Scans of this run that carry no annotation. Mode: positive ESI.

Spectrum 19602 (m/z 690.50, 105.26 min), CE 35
670.12 999
598.12 511
615.62 437
667.55 367
662.67 355
600.57 317
614.73 277
649.83 226
653.99 217
648.33 173
243.53 77
599.72 77

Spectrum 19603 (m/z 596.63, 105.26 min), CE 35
506.81 999
522.75 610
523.80 194
505.41 83
524.62 61
539.67 60
540.31 55
559.88 48
555.82 42
384.37 39
372.46 36
553.95 34
582.10 31
262.54 23

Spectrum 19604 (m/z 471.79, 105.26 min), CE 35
453.93 999
451.36 902
460.27 523
435.43 325
460.94 304
469.24 295
471.80 243
430.27 222
457.92 198
413.24 180
410.81 170
230.39 147
218.14 83
430.97 54

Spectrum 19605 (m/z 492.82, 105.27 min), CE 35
451.86 999
469.10 68
471.96 50
474.87 23

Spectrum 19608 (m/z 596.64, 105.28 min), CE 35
522.71 999
506.83 646
523.60 137
576.25 102
539.85 39
508.05 29
555.49 28
541.49 24

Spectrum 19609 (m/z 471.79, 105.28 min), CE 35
451.38 999
430.66 512
450.57 293
453.92 197
425.76 143
462.91 136
448.37 123
431.88 107
428.70 50
441.99 44
364.94 29
411.93 28
458.36 26

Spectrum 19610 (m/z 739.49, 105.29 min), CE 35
665.66 999
649.72 361
666.64 255
667.36 62
689.60 24

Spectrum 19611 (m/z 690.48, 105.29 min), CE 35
649.63 999
654.70 384
648.34 338
666.58 314
615.82 254
670.39 209
646.71 189
555.20 142
661.99 140
669.52 130
667.55 118
644.07 111
654.07 93
599.42 74

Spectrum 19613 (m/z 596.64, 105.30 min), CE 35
522.77 999
506.74 557
523.70 113
524.51 100
507.77 98
555.78 39
574.08 30
550.62 27
568.73 25
541.47 21

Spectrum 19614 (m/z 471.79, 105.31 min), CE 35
451.49 999
453.89 962
430.80 427
431.65 307
457.91 300
459.43 193
450.61 192
449.82 171
441.93 125
283.71 112
248.04 110
460.64 80
384.41 64
426.34 62

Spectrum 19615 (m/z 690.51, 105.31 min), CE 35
653.19 999
649.63 836
660.42 488
667.37 478
645.81 271
407.59 269
616.65 255
578.10 221
615.82 218
596.95 152
629.50 147
574.09 132
614.74 107
400.30 77

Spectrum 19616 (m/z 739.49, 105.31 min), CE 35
665.70 999
649.56 410
633.74 127
666.78 126
651.99 79
652.68 46
702.16 37
724.64 32

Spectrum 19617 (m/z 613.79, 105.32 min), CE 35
523.74 999
599.59 854
589.11 565
592.49 492
572.56 429
531.98 346
567.98 311
568.68 303
576.75 281
361.87 259
541.48 194
539.89 170
554.71 153
593.54 136

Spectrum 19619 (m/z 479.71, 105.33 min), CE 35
389.87 999
434.77 607
435.81 192
407.64 163
458.77 143
466.35 88
464.98 82
461.89 59
390.89 59
459.38 44
417.83 39
318.16 32
438.68 29

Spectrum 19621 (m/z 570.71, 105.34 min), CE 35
496.85 999
480.84 751
562.49 162
549.70 94
554.70 81
522.95 67
528.87 60
496.23 42
548.21 41
529.73 26
510.96 25
420.32 24
561.59 23

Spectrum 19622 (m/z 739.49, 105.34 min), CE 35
665.63 999
649.63 570
666.55 179
718.03 68
650.66 49
533.63 41
668.66 28

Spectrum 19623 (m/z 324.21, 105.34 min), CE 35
268.16 999
303.66 185
315.39 37
281.18 27
265.49 25

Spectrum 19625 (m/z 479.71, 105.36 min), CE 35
389.76 999
434.79 668
435.85 524
390.77 95
407.54 84
452.37 46
464.86 44
459.93 43
442.96 34
459.04 34
470.88 24
465.67 24
453.20 23
436.89 20

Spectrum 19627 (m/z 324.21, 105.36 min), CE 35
268.18 999
303.96 67
314.98 52
300.38 38
309.78 34
319.02 23

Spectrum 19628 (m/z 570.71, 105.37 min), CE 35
496.83 999
480.83 352
559.24 82
549.82 62
557.56 58
497.64 40
525.75 35
548.54 32
552.63 27

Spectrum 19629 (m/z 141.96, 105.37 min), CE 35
97.91 999
113.89 33

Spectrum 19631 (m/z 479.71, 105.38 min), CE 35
389.81 999
434.94 335
435.88 259
407.09 52
436.93 45
459.46 44
461.91 43
407.74 43
390.86 42
464.83 38
438.65 29
433.79 24
178.76 20

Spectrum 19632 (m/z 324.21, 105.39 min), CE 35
268.21 999
211.82 29
309.22 22

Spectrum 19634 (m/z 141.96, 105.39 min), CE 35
97.85 999
113.90 49

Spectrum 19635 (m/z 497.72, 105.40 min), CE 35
477.08 999
483.21 900
469.29 708
479.71 475
460.61 466
487.76 319
444.12 171
456.83 144
477.89 124
468.41 114
489.81 93

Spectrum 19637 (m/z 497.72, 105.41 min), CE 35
477.17 999
482.45 323
451.30 320
479.94 294
453.87 220
423.88 127
484.87 117
460.52 109
436.82 63
439.98 62
456.67 51
488.81 35
434.31 30
366.15 26

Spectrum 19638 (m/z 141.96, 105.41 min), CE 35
97.81 999
113.89 31

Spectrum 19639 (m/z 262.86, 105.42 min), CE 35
172.89 999
174.85 733
218.95 378
190.83 243
248.69 93
235.03 84
244.83 73
221.99 62
249.33 36
242.55 33
243.91 22

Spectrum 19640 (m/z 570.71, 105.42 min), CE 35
496.75 999
480.76 476
533.92 73
533.27 53
525.69 48
529.58 37
344.65 30
497.43 30
505.93 28

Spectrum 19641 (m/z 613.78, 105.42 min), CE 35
576.78 999
494.48 881
598.65 727
523.79 585
572.03 581
593.27 545
423.47 481
572.65 478
599.80 472
604.77 454
613.60 430
541.48 341
511.48 267
568.90 154

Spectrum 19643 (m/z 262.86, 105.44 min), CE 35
172.79 999
174.88 656
190.83 377
218.82 293
244.82 144
248.91 105
253.48 57
240.64 49
231.98 31
216.78 29
236.75 29
221.97 29
234.93 22

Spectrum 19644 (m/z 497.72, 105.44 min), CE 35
479.91 999
460.43 772
465.96 343
457.37 336
363.96 266
445.13 256
424.91 224
470.03 209
478.02 205
488.30 202
461.34 190
423.87 163
452.59 155
483.02 135

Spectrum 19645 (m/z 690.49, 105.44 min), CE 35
662.90 999
649.98 516
675.71 456
648.69 378
639.17 318
496.89 302
631.07 270
653.14 225
671.37 219
667.77 146
494.45 140
649.37 67

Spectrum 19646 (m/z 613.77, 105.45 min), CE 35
523.71 999
522.87 655
584.90 639
577.44 587
592.26 515
553.61 342
585.74 331
339.10 207
604.10 114

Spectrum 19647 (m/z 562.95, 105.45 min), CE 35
512.59 999
489.04 498
536.25 467
471.37 439
527.14 302
521.60 250
516.91 236
518.72 218
539.89 205
401.95 202
451.30 71

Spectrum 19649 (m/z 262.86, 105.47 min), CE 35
174.84 999
172.89 926
218.92 346
190.82 253
244.92 84
248.95 68
235.07 66
257.20 56
248.32 55
234.46 45
221.70 29
168.52 28
209.88 25
137.43 24

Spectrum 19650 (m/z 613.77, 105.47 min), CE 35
523.66 999
541.72 507
538.31 404
553.40 368
353.31 196
567.97 153
593.23 83

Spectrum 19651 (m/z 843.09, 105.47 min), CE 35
805.94 999
753.52 587
739.52 330
408.34 268
352.27 156
713.83 124
769.75 112
832.06 92
529.95 76
642.42 61

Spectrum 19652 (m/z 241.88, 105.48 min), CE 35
213.92 999
197.87 90
221.42 64
201.04 22
231.78 20

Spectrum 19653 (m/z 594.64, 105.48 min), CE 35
520.76 999
504.79 685
522.08 262
505.86 228
571.88 185
574.42 154
552.40 142
566.36 103
549.54 92
573.55 75
550.79 62
568.11 52
212.24 48
548.73 47

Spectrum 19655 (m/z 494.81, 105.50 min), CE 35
453.94 999
471.35 112
486.87 93
480.59 86
474.14 73
432.67 68
448.84 40
476.83 39
479.55 33
404.54 30
448.17 25
436.91 23
270.69 23

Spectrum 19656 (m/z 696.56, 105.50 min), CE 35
622.68 999
606.75 774
668.64 203
632.30 127
524.23 84
659.18 74
623.64 52
495.85 45

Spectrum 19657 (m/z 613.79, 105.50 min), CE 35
523.76 999
572.60 763
448.31 529
576.87 458
555.00 218
582.06 185
541.65 157
539.86 148
556.64 133
537.90 130
569.91 120

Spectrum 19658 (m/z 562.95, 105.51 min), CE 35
526.03 999
535.42 527
314.18 410
562.56 404
549.83 384
544.53 263
551.06 155
521.96 126

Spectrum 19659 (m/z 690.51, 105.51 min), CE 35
603.76 999
436.89 784
641.06 761
690.75 334
599.75 212
568.25 186

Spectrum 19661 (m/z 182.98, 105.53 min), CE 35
141.82 999

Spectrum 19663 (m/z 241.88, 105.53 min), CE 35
213.90 999
197.91 129
224.00 80
221.44 57
200.87 45

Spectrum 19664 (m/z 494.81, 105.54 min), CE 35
453.78 999
484.66 499
481.36 350
476.81 346
471.20 190
488.81 177
480.50 168
420.98 155
412.82 119
420.10 103
458.31 101
397.82 76
452.88 74
450.87 28

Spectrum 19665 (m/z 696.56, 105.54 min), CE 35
622.57 999
606.71 984
668.66 388
655.68 281
658.96 204
659.87 181
639.39 86

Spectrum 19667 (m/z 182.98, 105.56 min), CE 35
141.84 999

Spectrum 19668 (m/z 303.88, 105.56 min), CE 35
262.89 999
280.72 119
283.47 88
286.07 38
243.21 23
290.26 23
166.05 22

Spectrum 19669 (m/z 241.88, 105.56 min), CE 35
213.93 999
197.86 136
200.82 57
227.34 49
231.70 45
230.73 33
211.90 32
221.49 30
215.33 26

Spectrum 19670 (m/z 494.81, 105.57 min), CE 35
454.01 999
480.60 124
421.00 68
435.83 62
476.03 57
218.53 41
405.80 37
457.81 37
434.30 30
322.21 30
327.13 26
450.34 24
466.95 23

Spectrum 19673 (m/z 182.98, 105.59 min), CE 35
141.83 999

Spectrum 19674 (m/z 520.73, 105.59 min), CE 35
479.77 999
476.81 251
502.18 181
497.44 131
489.71 95
504.66 84
414.78 74
484.33 58
509.21 56
483.20 52
500.87 44
503.08 31

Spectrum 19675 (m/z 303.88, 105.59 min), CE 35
262.80 999
280.77 164
283.41 84
303.99 51
218.85 47
282.63 30
294.58 28
290.09 28
285.94 26
259.81 24
236.99 21

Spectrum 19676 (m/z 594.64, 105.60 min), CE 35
520.96 999
519.64 270
504.56 256
550.40 163
567.70 162
521.77 109
574.39 106
338.39 77
549.67 73
571.26 62
505.96 60
553.78 59
488.89 48
548.75 39

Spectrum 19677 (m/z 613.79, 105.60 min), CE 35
596.65 999
534.68 456
589.44 443
523.84 279
560.46 276
573.02 245
496.04 166
480.82 129
415.31 95
350.93 85
568.66 49

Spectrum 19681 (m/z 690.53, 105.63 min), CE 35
653.20 999
599.12 818
676.05 727
644.91 514
677.07 352
649.78 325
600.66 161
662.79 119

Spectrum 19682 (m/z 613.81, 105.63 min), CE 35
590.71 999
524.80 732
537.52 260
542.21 178
568.78 152

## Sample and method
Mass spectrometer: LTQ-FT (Thermo Fisher Scientific)
This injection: blank injection
Dataset: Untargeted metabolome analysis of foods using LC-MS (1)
